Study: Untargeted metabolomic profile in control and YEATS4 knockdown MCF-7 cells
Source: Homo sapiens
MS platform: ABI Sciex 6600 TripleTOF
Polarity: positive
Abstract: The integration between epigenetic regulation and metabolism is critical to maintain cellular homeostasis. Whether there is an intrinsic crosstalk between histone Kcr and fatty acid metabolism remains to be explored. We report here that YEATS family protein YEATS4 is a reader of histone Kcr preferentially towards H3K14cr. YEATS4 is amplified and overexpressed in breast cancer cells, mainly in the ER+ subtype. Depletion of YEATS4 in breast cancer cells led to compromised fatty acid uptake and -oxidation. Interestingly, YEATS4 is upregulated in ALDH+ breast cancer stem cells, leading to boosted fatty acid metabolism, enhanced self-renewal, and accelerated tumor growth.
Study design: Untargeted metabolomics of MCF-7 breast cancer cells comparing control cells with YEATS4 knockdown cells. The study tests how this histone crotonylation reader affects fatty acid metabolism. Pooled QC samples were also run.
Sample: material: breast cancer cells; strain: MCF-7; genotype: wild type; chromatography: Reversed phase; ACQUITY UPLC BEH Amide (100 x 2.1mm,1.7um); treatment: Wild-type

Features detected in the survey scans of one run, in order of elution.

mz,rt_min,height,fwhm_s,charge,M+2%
808.670,5.05,5.8e3,4,1,-
672.730,5.05,5.7e3,6,1,-
179.988,5.05,5.7e3,3,-,-
770.717,5.05,5.7e3,4,-,-
584.838,5.05,5.5e3,3,-,-
289.969,5.05,5.4e3,4,-,-
626.853,5.05,5.3e3,3,-,-
810.656,5.05,5.2e3,3,-,-
225.978,5.05,5.1e3,4,-,-
612.709,5.05,4.9e3,6,-,-
387.950,5.05,4.6e3,4,-,-
772.694,5.05,4.3e3,6,-,-
806.688,5.05,4.3e3,5,-,-
708.705,5.05,4.2e3,5,1,-
766.749,5.05,4.2e3,4,-,-
291.986,5.05,4.1e3,3,-,-
712.680,5.05,3.8e3,3,-,-
908.638,5.05,3.7e3,5,1,-
389.967,5.05,3.7e3,4,-,-
774.670,5.05,3.6e3,7,1,-
488.854,5.05,3.0e3,3,-,-
624.776,5.05,2.9e3,4,-,-
906.654,5.05,2.9e3,4,-,-
586.835,5.05,2.7e3,3,-,-
910.615,5.05,2.7e3,6,1,78
966.677,5.05,2.6e3,4,-,-
764.770,5.05,2.5e3,4,-,-
970.642,5.05,2.5e3,6,1,-
964.698,5.05,2.5e3,4,-,-
238.921,5.05,2.5e3,4,-,-
632.792,5.05,2.4e3,4,-,-
648.679,5.05,2.4e3,6,-,-
218.951,5.05,2.3e3,4,-,-
277.971,5.05,2.3e3,3,-,-
1066.640,5.05,2.2e3,4,-,-
336.904,5.05,2.1e3,4,-,-
642.726,5.05,2.0e3,4,-,-
748.649,5.05,2.0e3,4,-,-
866.716,5.05,2.0e3,4,-,-
864.728,5.05,2.0e3,3,-,-
